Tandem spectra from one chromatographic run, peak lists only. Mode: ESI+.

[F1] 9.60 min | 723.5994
strong (>30%): 723.6013
weak (<5%): 102.0672 133.0869 144.0801 166.0905 172.1159 177.1177 393.2960 721.5139

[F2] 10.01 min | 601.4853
strong (>30%): 177.1279 207.1023 263.1649 601.4828
medium (5-30%): 87.0455 163.0747 179.0078 194.9972 197.0125 198.9901 208.1081 210.9912 213.0071 217.1222 219.1365 229.0006 247.0113 267.0893

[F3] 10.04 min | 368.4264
strong (>30%): 324.3260 368.4264
medium (5-30%): 101.0596 111.0447 129.0530 325.3303
weak (<5%): 177.1250

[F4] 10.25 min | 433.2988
strong (>30%): 194.9959 197.0117 198.9911 213.0071 214.9869 229.0018 247.0122
medium (5-30%): 179.0019 180.9806 196.9769 198.0116 210.9917 214.0073 217.0014 230.0023 232.9965 267.0897 433.2975

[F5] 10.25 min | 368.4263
strong (>30%): 368.4250
medium (5-30%): 101.0620 111.0452 129.0572 324.3256

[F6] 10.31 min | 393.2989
strong (>30%): 393.2980
medium (5-30%): 149.0235 281.1693 391.2096

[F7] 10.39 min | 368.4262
strong (>30%): 368.4264
medium (5-30%): 129.0544 324.3277
weak (<5%): 101.0599 111.0433

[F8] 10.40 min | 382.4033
strong (>30%): 382.4053
weak (<5%): 324.3270 340.3974

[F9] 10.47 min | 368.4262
strong (>30%): 368.4246
medium (5-30%): 101.0613 111.0459 129.0557 324.3243
weak (<5%): 147.0663 325.3235

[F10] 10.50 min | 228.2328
strong (>30%): 228.2316
medium (5-30%): 60.0480 148.0877
weak (<5%): 95.0861 116.9736 117.9814

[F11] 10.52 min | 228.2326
strong (>30%): 228.2320
medium (5-30%): 148.0894
weak (<5%): 116.9727 132.9622 211.1234

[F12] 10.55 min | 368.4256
strong (>30%): 368.4247
medium (5-30%): 101.0590 129.0558 324.3222 325.3276
weak (<5%): 111.0438

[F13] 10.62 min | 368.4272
strong (>30%): 368.4242
medium (5-30%): 101.0614 111.0461 129.0548 324.3249
weak (<5%): 116.0566 147.0657

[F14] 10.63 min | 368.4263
strong (>30%): 368.4256
medium (5-30%): 101.0607 111.0448 129.0567 324.3249 325.3310

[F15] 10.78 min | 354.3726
strong (>30%): 354.3725
weak (<5%): 312.3651

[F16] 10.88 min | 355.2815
strong (>30%): 355.2826
medium (5-30%): 140.1419 339.2267

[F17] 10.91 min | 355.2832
strong (>30%): 355.2837
weak (<5%): 135.1210

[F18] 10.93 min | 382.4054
strong (>30%): 382.4050
weak (<5%): 129.0459 149.1322 340.3885

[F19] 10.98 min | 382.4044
strong (>30%): 382.4049
medium (5-30%): 381.3245 382.3432
weak (<5%): 381.2050

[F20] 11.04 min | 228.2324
strong (>30%): 228.2321
medium (5-30%): 116.9732 117.9818 118.9675 119.9730 148.0876

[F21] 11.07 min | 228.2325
strong (>30%): 228.2331
medium (5-30%): 60.0473 116.9742 117.9797 118.9681 148.0861
weak (<5%): 126.9680

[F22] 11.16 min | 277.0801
strong (>30%): 169.9695 212.0176 214.0160 254.0622 256.0612
medium (5-30%): 149.0238 170.9638 171.9693 179.9646 194.0035 213.0189 236.0523 255.0619 275.2788

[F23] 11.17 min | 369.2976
strong (>30%): 324.3315 369.2993
medium (5-30%): 111.0451 116.0542 140.1428 147.0726 172.1172 203.0533 325.3321 367.2375

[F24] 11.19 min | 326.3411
strong (>30%): 326.3419
medium (5-30%): 116.9724 118.9666 215.8895 220.8670 228.8958 230.8919 233.9010 235.8933 238.8788 240.8713 243.8875 251.9105 253.9092 256.8895 261.8925 263.8860 279.9021

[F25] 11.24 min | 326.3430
strong (>30%): 326.3418
medium (5-30%): 115.9650 116.9722 215.8910 220.8719 228.8950 230.8902 233.9011 235.8954 238.8775 240.8715 246.9046 251.9118 253.9059 256.8886 261.8947 262.8969 279.8993

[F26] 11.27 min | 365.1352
strong (>30%): 363.1893 365.1374

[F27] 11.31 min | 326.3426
strong (>30%): 326.3413
medium (5-30%): 116.9724 118.9681 192.8746 210.8836 228.8929 233.8978 235.9001 238.8779 243.8833 245.8806 251.9124 253.9070 256.8903 261.8893 263.8921 279.9046 324.2720

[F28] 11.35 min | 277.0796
strong (>30%): 169.9706 171.9669 212.0166 214.0144 254.0638 256.0614
medium (5-30%): 121.9677 149.0224 155.9544 179.9647 213.0203 236.0556 255.0669

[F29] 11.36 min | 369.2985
strong (>30%): 324.3253 369.2956
medium (5-30%): 101.0619 115.9686 129.0559 140.1436 172.1153 325.3278 367.2387

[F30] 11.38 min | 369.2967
strong (>30%): 324.3273 369.2963
medium (5-30%): 172.1134 325.3252 367.2379

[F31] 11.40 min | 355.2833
strong (>30%): 355.2840
medium (5-30%): 140.1454

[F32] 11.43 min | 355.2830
strong (>30%): 355.2823
medium (5-30%): 123.0832

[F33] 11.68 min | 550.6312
strong (>30%): 550.6289
weak (<5%): 133.9714 298.3477

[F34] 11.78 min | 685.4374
strong (>30%): 685.4362
medium (5-30%): 683.4456

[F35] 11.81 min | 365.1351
strong (>30%): 172.1174 324.3266 365.1367

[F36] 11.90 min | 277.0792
strong (>30%): 169.9704 171.9680 212.0163 214.0162 254.0638
medium (5-30%): 121.9656 166.0349 179.9634 194.0067 213.0220 222.0115 236.0531 255.0664 256.0632

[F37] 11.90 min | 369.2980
strong (>30%): 324.3233 369.2982
medium (5-30%): 60.0855 140.1477 367.2392

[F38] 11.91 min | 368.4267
strong (>30%): 368.4252
medium (5-30%): 324.3259
weak (<5%): 156.1404 325.3257

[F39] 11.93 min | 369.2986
strong (>30%): 324.3251 369.2984
medium (5-30%): 101.0601 140.1434 172.1116

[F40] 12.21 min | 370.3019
strong (>30%): 368.4249
medium (5-30%): 324.3248 325.3304 370.3047

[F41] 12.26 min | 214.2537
strong (>30%): 214.2536
medium (5-30%): 129.0486

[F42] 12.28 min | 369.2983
strong (>30%): 324.3312 369.2977
medium (5-30%): 325.3336 367.2418

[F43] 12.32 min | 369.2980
strong (>30%): 324.3245 369.2983
medium (5-30%): 325.3335 367.2418

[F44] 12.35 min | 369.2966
strong (>30%): 324.3279 325.3350 369.2994
medium (5-30%): 140.1453 367.2346

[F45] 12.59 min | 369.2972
strong (>30%): 324.3261 369.2984
medium (5-30%): 115.9613 325.3260 367.1685

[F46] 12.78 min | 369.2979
strong (>30%): 324.3272 369.2990
medium (5-30%): 140.1444 172.1158 325.3333 367.2353

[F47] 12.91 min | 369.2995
strong (>30%): 369.2983
medium (5-30%): 116.0557 129.0548 140.1429 172.1173 324.3264 325.3279 367.2409

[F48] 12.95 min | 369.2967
strong (>30%): 324.3263 369.2988
medium (5-30%): 111.0442 140.1455 325.3331 367.2420

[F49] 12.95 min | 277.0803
strong (>30%): 169.9691 171.9672 212.0162 214.0147 254.0637
medium (5-30%): 107.9525 121.9687 168.9618 222.0083 255.0649 256.0624

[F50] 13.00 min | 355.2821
strong (>30%): 355.2820
medium (5-30%): 140.1445
weak (<5%): 172.1176

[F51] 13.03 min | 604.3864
strong (>30%): 177.1277 207.1036 263.1624
medium (5-30%): 121.0670 163.0759 208.1046 219.1422 264.1677 313.1656 315.1931 475.2473 601.4645 602.5582

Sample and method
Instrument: maXis
Study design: Untargeted LC-MS/MS metabolomics of non-fermented liquid foods and beverages such as sauces, juices, milks and sodas, from the Global FoodOmics project. Samples are ethanol extracts of diverse food items, with blanks and a standard mix as controls.
Run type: blank
Method: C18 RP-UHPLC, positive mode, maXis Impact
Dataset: GFOP - Food - Plate8 normalLQ
Keywords: Global FoodOmics, GFOP, food, beverage, liquid, metabolome
